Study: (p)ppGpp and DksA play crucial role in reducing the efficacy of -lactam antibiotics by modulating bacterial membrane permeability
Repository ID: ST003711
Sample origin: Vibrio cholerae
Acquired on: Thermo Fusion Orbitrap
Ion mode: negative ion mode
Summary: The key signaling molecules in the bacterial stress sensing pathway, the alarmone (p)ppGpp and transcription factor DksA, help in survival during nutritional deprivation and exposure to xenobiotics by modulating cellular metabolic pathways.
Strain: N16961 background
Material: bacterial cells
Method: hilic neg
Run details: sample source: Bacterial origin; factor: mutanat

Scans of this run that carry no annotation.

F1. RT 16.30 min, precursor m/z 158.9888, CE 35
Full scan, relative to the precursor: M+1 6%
strong (>30%): 59.0135
medium (5-30%): 61.0177
weak (<5%): 60.0167 73.1016 78.0895 142.0625 148.1513

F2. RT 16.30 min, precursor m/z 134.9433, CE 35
strong (>30%): 59.0134 66.0240 102.8969 117.9448
medium (5-30%): 69.0443

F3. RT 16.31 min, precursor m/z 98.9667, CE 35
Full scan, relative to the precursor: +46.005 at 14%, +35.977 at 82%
strong (>30%): 59.0134 60.9926
medium (5-30%): 50.6016 52.8842 56.0204 56.1286 59.2618 60.8683 61.1742 61.7497 83.6624

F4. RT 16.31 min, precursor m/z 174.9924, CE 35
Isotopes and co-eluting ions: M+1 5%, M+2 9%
strong (>30%): 59.0136
medium (5-30%): 60.0774 88.9096 92.1037 151.1428

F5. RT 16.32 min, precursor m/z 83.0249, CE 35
strong (>30%): 60.1301 68.0010 81.2622 83.0245

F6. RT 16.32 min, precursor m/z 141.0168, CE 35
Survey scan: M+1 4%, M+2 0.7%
strong (>30%): 59.0135
weak (<5%): 52.0327 78.9184

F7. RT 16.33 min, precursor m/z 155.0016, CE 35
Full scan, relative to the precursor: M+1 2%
strong (>30%): 59.0135
weak (<5%): 76.9695

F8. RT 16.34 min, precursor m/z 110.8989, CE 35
strong (>30%): 59.4388 72.7779 75.6149 79.7896 80.9764 91.5096 95.5268 100.5335

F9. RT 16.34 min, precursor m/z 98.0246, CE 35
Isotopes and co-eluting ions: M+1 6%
strong (>30%): 64.9302 71.2711 71.9834 94.5122

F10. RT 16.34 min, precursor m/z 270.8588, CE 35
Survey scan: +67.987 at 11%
strong (>30%): 65.0568 76.9128 84.0681 85.0096 128.9133 168.8820 171.1833 174.9438 223.8792

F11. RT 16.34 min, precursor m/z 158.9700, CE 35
strong (>30%): 59.0135
medium (5-30%): 60.0167
weak (<5%): 60.9926 61.0176 76.0900 78.0473 100.0423

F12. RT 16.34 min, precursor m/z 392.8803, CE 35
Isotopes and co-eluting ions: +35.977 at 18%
strong (>30%): 59.0134
medium (5-30%): 60.0413 61.0042 70.0998 84.0337 120.0013 164.0265 169.8921
